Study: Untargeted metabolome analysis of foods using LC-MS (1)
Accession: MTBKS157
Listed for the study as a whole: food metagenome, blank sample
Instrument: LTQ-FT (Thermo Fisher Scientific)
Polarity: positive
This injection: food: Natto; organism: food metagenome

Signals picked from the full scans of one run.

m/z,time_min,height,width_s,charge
591.298,12.72,4.5e5,11,1
219.133,12.72,3.2e5,5,-
774.373,12.72,3.0e5,11,1
460.276,12.72,2.4e5,12,1
290.134,12.76,3.9e5,9,-
518.257,12.76,3.3e5,12,1
473.283,12.76,2.8e5,11,1
690.516,12.76,2.7e5,4,-
789.151,12.76,2.0e5,34,-
403.230,12.76,2.0e5,17,1
219.133,12.79,7.5e5,13,1
723.302,12.79,2.9e5,9,1
690.492,12.79,2.5e5,5,-
437.260,12.79,2.0e5,8,-
690.533,12.81,2.9e5,20,-
256.133,12.81,2.4e5,8,3
703.337,12.81,2.0e5,9,1
233.113,12.83,4.3e5,9,-
766.383,12.85,7.3e5,10,1
330.238,12.85,7.1e5,10,1
286.151,12.85,5.3e5,9,1
490.214,12.85,4.8e5,9,1
444.281,12.85,4.8e5,10,1
356.156,12.85,4.6e5,10,1
383.695,12.87,5.5e5,10,2
303.166,12.87,5.4e5,10,1
372.187,12.87,5.2e5,10,1
617.336,12.87,3.6e5,8,1
590.314,12.89,4.5e5,10,1
248.646,12.89,3.8e5,4,2
350.216,12.89,2.9e5,6,2
776.305,12.89,2.7e5,10,1
476.271,12.89,2.3e5,9,-
375.235,12.89,2.1e5,12,-
912.442,12.89,2.1e5,10,1
389.239,12.92,3.9e5,10,-
690.522,12.92,3.1e5,13,-
613.799,12.92,2.9e5,28,-
246.145,12.92,2.8e5,5,-
789.166,12.92,2.6e5,12,-
361.172,12.94,2.8e5,8,-
462.219,12.94,2.4e5,8,-
552.420,12.96,2.0e5,28,-
589.246,12.96,1.9e5,12,1
518.293,12.98,2.9e5,8,-
288.155,12.98,2.1e5,9,-
417.245,12.98,2.0e5,7,-
359.265,13.03,7.1e5,8,1
458.272,13.03,4.6e5,15,1
601.341,13.03,3.5e5,8,1
422.240,13.03,2.2e5,8,-
746.355,13.05,3.0e5,8,1
535.188,13.07,2.2e5,12,1
853.343,13.07,2.2e5,12,1
294.181,13.09,4.8e5,16,1
460.202,13.09,2.1e5,15,1
456.207,13.18,2.8e5,8,1
521.202,13.21,5.0e5,8,1
387.271,13.21,3.3e5,15,1
258.145,13.21,2.8e5,16,1
316.150,13.23,7.7e5,5,1
338.182,13.23,4.3e5,9,1
430.193,13.23,3.0e5,11,1
701.383,13.23,2.9e5,13,1
690.575,13.23,2.5e5,5,-
613.845,13.23,2.5e5,9,-
664.341,13.23,2.3e5,11,1
632.325,13.23,2.2e5,9,-
375.198,13.25,6.2e5,8,1
401.703,13.25,6.1e5,8,2
501.303,13.25,4.2e5,8,1
538.262,13.25,4.1e5,8,-
503.257,13.25,3.8e5,7,1
564.288,13.25,3.1e5,7,1
766.311,13.25,2.4e5,7,-
331.161,13.27,3.1e5,8,-
435.245,13.27,2.5e5,5,-
457.240,13.27,2.0e5,10,-
533.256,13.29,6.8e5,7,1
502.214,13.29,6.0e5,8,1
469.240,13.29,6.0e5,7,-
189.122,13.29,5.9e5,6,1
377.239,13.29,5.7e5,7,-
463.203,13.29,3.7e5,6,-
657.356,13.29,3.5e5,7,-
418.193,13.29,2.7e5,8,-
561.288,13.29,2.3e5,8,-
717.304,13.32,6.8e5,6,1
1139.543,13.32,4.9e5,6,1
260.195,13.32,4.0e5,5,-
489.266,13.32,3.1e5,8,-
374.203,13.32,2.8e5,5,-
547.308,13.32,2.0e5,6,-
359.192,13.34,7.4e5,5,-
742.384,13.34,6.9e5,6,-
322.187,13.34,6.1e5,12,-
690.541,13.34,5.9e5,13,-
269.161,13.34,5.9e5,4,-
432.245,13.34,5.5e5,6,-
789.191,13.34,3.7e5,8,-
